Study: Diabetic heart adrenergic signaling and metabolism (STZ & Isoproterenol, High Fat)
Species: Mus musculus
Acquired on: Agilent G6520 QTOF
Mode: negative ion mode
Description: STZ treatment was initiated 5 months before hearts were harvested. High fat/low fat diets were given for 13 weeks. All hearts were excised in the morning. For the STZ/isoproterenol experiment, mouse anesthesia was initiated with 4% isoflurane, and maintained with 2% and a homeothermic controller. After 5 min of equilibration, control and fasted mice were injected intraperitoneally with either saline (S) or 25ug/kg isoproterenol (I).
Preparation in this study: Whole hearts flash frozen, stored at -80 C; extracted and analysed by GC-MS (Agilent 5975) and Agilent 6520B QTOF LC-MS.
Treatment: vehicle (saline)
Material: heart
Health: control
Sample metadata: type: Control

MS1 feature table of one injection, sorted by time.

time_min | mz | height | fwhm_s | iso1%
1.21 | 247.031 | 1.4e3 | 43 | -
1.23 | 820.575 | 9.1e2 | 84 | -
1.29 | 519.088 | 1.2e3 | 27 | 43
1.31 | 836.514 | 1.3e3 | 40 | -
1.31 | 198.941 | 9.1e2 | 8 | -
1.33 | 848.497 | 2.6e3 | 19 | 49
1.34 | 679.469 | 8.3e2 | 5 | -
1.38 | 248.962 | 9.5e2 | 14 | -
1.41 | 802.541 | 1.0e3 | 61 | -
1.41 | 636.184 | 9.2e2 | 23 | -
1.41 | 289.046 | 8.9e2 | 14 | -
1.43 | 443.111 | 2.0e3 | 81 | 30
1.43 | 678.460 | 1.0e3 | 25 | -
1.43 | 837.521 | 9.3e2 | 31 | -
1.43 | 233.035 | 8.5e2 | 7 | -
1.46 | 716.495 | 2.0e3 | 36 | -
1.46 | 800.525 | 9.0e2 | 30 | -
1.46 | 681.537 | 8.1e2 | 17 | -
1.48 | 676.455 | 1.7e3 | 51 | -
1.48 | 850.487 | 1.1e3 | 10 | -
1.48 | 591.530 | 1.0e3 | 19 | -
1.48 | 271.085 | 9.7e2 | 10 | -
1.48 | 305.233 | 8.3e2 | 22 | -
1.51 | 834.494 | 9.5e2 | 20 | -
1.53 | 675.449 | 3.7e3 | 52 | -
1.53 | 677.456 | 2.4e3 | 46 | -
1.53 | 629.504 | 1.8e3 | 42 | -
1.53 | 211.067 | 1.7e3 | 91 | -
1.53 | 825.475 | 1.0e3 | 23 | -
1.54 | 701.467 | 3.4e3 | 35 | 54
1.54 | 309.207 | 2.2e3 | 52 | 29
1.54 | 331.251 | 1.3e3 | 20 | -
1.54 | 637.180 | 1.2e3 | 59 | -
1.56 | 794.530 | 1.2e3 | 21 | -
1.56 | 826.467 | 1.2e3 | 30 | 37
1.56 | 146.018 | 1.0e3 | 27 | -
1.56 | 670.562 | 1.0e3 | 23 | -
1.56 | 208.059 | 9.0e2 | 50 | -
1.58 | 590.527 | 2.2e3 | 43 | -
1.58 | 824.475 | 2.1e3 | 32 | -
1.58 | 848.516 | 1.7e3 | 10 | -
1.58 | 699.490 | 1.3e3 | 12 | -
1.58 | 846.587 | 1.2e3 | 24 | -
1.58 | 750.516 | 8.9e2 | 39 | -
1.58 | 742.508 | 8.0e2 | 22 | 57
1.59 | 822.549 | 1.2e3 | 24 | 54
1.61 | 684.566 | 1.2e3 | 46 | -
1.61 | 116.955 | 1.0e3 | 30 | -
1.63 | 195.798 | 1.4e3 | 5 | -
1.63 | 445.173 | 1.2e3 | 6 | -
1.63 | 788.492 | 1.1e3 | 40 | -
1.64 | 339.016 | 1.4e3 | 8 | -
1.64 | 275.091 | 1.1e3 | 15 | -
1.64 | 246.884 | 9.4e2 | 13 | -
1.64 | 431.161 | 9.1e2 | 6 | -
1.64 | 502.240 | 8.6e2 | 10 | -
1.64 | 543.250 | 8.4e2 | 4 | -
1.64 | 174.048 | 8.0e2 | 14 | -
1.64 | 432.243 | 7.9e2 | 8 | -
1.66 | 388.116 | 1.8e3 | 11 | -
1.66 | 204.900 | 1.1e3 | 6 | -
1.66 | 515.252 | 9.2e2 | 7 | -
1.66 | 136.926 | 8.7e2 | 27 | -
1.68 | 345.073 | 4.3e3 | 10 | -
1.68 | 347.073 | 2.0e3 | 8 | -
1.68 | 389.109 | 1.2e3 | 6 | -
1.68 | 402.119 | 1.2e3 | 9 | -
1.68 | 276.036 | 1.1e3 | 11 | -
1.68 | 529.256 | 9.6e2 | 8 | -
1.68 | 291.086 | 9.1e2 | 8 | -
1.69 | 247.029 | 4.0e3 | 11 | 15
1.69 | 232.911 | 3.1e3 | 12 | 20
1.69 | 274.037 | 3.1e3 | 9 | -
1.69 | 188.928 | 2.3e3 | 14 | -
1.69 | 433.274 | 1.4e3 | 7 | -
1.69 | 329.080 | 1.1e3 | 9 | -
1.69 | 208.923 | 9.8e2 | 13 | -
1.69 | 317.080 | 9.3e2 | 10 | -
1.69 | 390.113 | 9.1e2 | 7 | -
1.69 | 486.225 | 8.6e2 | 5 | -
1.69 | 232.986 | 8.1e2 | 9 | -
1.71 | 325.007 | 3.2e3 | 9 | 25
1.71 | 116.959 | 1.6e3 | 11 | -
1.71 | 331.089 | 1.4e3 | 9 | -
1.71 | 447.256 | 8.4e2 | 8 | -
1.71 | 215.020 | 8.1e2 | 10 | -
1.72 | 470.229 | 1.1e3 | 12 | -
1.72 | 160.831 | 1.1e3 | 13 | -
1.72 | 288.053 | 8.8e2 | 8 | -
1.72 | 501.231 | 8.1e2 | 9 | -
1.74 | 141.007 | 2.8e3 | 17 | -
1.74 | 286.894 | 1.7e3 | 10 | -
1.74 | 138.932 | 1.2e3 | 16 | -
1.76 | 180.918 | 9.1e2 | 11 | -
1.77 | 162.829 | 8.5e2 | 15 | -
1.79 | 812.511 | 1.1e3 | 13 | -
1.81 | 197.797 | 1.9e3 | 11 | -
1.81 | 549.279 | 1.9e3 | 7 | -
1.81 | 195.799 | 1.4e3 | 16 | -
1.81 | 136.882 | 1.1e3 | 69 | -
